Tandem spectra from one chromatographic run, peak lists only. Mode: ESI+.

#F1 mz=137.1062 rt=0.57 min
m/z	relative abundance
84.0798	4
116.0205	5
119.0699	5
129.1000	4
130.0979	6
137.1067	100

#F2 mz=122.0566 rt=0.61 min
m/z	relative abundance
91.0530	4
99.9447	5
106.0439	5
120.0805	3
122.0574	100

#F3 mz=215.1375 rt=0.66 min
m/z	relative abundance
83.0604	5
86.1002	7
88.0374	9
110.0680	5
112.0052	6
116.0685	100
141.1017	4
147.1114	7
155.1180	5
157.1332	5
166.0853	5
167.0883	4
174.0125	5
192.9586	4
196.1076	3
206.0455	4
215.1388	92

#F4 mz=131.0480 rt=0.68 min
m/z	relative abundance
86.0940	17
87.0990	6
99.0325	6
103.0552	100
105.0428	5
109.0017	8
121.9683	7
122.0199	4
131.0465	24

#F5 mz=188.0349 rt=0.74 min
m/z	relative abundance
101.1061	10
103.0560	8
105.9338	10
107.0472	8
112.0190	18
130.0842	8
142.1207	7
144.0145	10
146.9544	6
153.9581	8
154.9586	8
155.1191	6
163.9424	25
165.9824	6
170.0266	5
171.1209	6
178.1164	10
181.9507	11
188.0370	100

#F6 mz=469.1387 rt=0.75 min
m/z	relative abundance
87.0623	8
126.0124	8
137.0227	9
152.0517	13
154.9687	12
185.0937	13
229.0807	10
261.0312	69
265.2213	8
267.0248	8
277.0280	8
299.0640	8
320.1081	100
321.1059	19
322.1050	9
331.0204	9
338.1883	8
344.1696	8
391.0608	8
394.8638	8
407.7697	9
419.7052	11
425.1451	86
426.1474	44
427.1644	9
449.9508	10
451.1648	16
469.1404	68

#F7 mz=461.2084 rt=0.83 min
m/z	relative abundance
86.0946	8
112.0499	24
112.0867	9
129.0639	8
139.0178	7
152.0549	19
159.0774	10
200.1359	7
201.1031	8
202.1030	7
211.1566	9
213.0822	8
224.0896	10
232.1290	8
240.1409	7
241.1185	11
242.1000	100
243.1572	9
248.1367	9
258.1009	8
260.1508	7
276.0025	7
276.1002	10
314.1945	13
368.1480	7
393.9682	8
423.0481	11
455.7108	7

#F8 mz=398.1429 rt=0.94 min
m/z	relative abundance
129.0654	9
129.1010	12
130.1145	6
147.0560	20
149.0743	8
151.9762	8
185.1225	6
187.1107	7
189.0912	6
198.0470	6
198.0831	10
203.1181	7
205.0419	5
212.0650	7
217.0802	13
239.0957	6
251.1576	16
259.1111	6
264.1300	6
266.1096	6
268.0761	100
297.0261	6
299.1193	5
320.3380	7
380.1277	32
387.2258	9
396.1866	12
398.1423	15

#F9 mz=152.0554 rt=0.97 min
m/z	relative abundance
84.0782	6
89.0598	6
92.8958	4
103.0373	13
104.0406	7
105.0349	20
110.0044	6
110.0318	5
117.0662	6
135.0334	7
135.0980	6
146.0282	4
149.1081	6
152.0571	100

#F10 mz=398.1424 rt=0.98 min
m/z	relative abundance
118.0304	10
120.0086	8
129.0611	8
130.0493	8
133.9690	7
147.0541	23
151.9825	15
153.9773	8
187.1051	21
202.1225	9
214.7531	9
222.0758	8
222.1301	13
243.0421	8
244.9510	9
246.9812	8
254.7839	8
268.0815	100
269.0817	18
297.1048	12
312.0384	8
331.8334	9
346.9966	16
350.1536	7
369.2009	8
380.1347	39
381.1366	15
398.1419	22

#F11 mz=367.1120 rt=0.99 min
m/z	relative abundance
86.0955	9
90.0530	11
90.0755	9
102.0484	6
120.9925	6
147.0788	10
166.0595	8
178.0329	6
190.0491	32
190.0856	6
191.0556	6
216.1060	6
218.0814	100
218.1129	13
219.0895	11
235.1038	6
239.1530	8
240.9721	6
262.0656	19
268.1633	6
279.1098	8
294.1012	10
296.1429	6
306.1188	6
323.1244	10
340.1902	7
350.1091	6
367.1129	50

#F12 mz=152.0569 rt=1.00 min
m/z	relative abundance
84.0789	7
98.0951	7
103.0375	11
105.0369	18
110.9710	5
117.0918	7
132.9395	5
135.0314	7
152.0544	100

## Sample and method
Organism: Homo sapiens
Mass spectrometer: maXis
Study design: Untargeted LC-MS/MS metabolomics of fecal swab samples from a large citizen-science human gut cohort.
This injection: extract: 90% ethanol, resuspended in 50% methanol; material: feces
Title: AmericanGut3K dataset
